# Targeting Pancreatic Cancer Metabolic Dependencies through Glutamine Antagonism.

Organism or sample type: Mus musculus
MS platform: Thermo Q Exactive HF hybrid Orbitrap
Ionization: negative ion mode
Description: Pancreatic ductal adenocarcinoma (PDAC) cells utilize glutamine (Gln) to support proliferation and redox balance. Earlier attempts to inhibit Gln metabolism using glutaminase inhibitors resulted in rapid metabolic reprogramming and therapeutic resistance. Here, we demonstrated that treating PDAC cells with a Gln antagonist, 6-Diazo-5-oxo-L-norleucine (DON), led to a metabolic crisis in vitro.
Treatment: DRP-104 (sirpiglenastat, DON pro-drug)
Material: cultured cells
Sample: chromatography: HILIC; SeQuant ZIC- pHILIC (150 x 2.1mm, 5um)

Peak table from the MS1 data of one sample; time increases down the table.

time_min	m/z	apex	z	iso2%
16.55	162.9592	4.7e4	-	-
16.55	169.0968	3.3e4	-	-
16.57	260.8916	3.5e4	-	-
16.57	121.8987	3.1e4	-	-
16.59	390.1143	1.4e5	1	-
16.59	173.9570	3.0e4	-	-
16.61	191.0670	1.1e5	-	-
16.61	91.0366	4.4e4	-	-
16.61	78.9706	3.6e4	-	-
16.61	174.9876	2.8e4	-	-
16.63	94.9960	8.4e4	-	-
16.63	175.9457	2.9e4	-	-
16.66	121.9212	3.7e4	-	-
16.66	78.0177	2.9e4	-	-
16.66	78.0403	2.9e4	-	-
16.68	203.8335	1.2e5	-	-
16.68	78.0409	2.8e4	-	-
16.70	157.1222	2.9e4	-	-
16.72	78.0180	3.0e4	-	-
16.72	78.0413	2.7e4	-	-
16.75	325.1833	6.4e4	-	-
16.75	265.1471	5.5e4	-	-
16.75	96.9855	5.1e4	-	-
16.75	121.9201	3.9e4	-	-
16.75	121.8989	3.2e4	-	-
16.77	190.9722	9.5e4	-	-
16.77	601.0071	7.4e4	1	-
16.77	339.1988	5.0e4	-	-
16.77	96.9514	4.8e4	-	-
16.77	174.9370	4.0e4	-	-
16.77	360.9697	4.0e4	-	-
16.77	578.7787	3.7e4	2	-
16.77	402.9939	3.4e4	-	-
16.77	121.9434	3.2e4	-	-
16.79	311.1679	5.2e4	-	-
16.79	94.9915	4.9e4	-	-
16.79	164.9586	3.5e4	-	-
16.79	78.0189	2.7e4	-	-
16.81	80.9640	8.2e4	-	-
16.81	173.0083	5.4e4	-	-
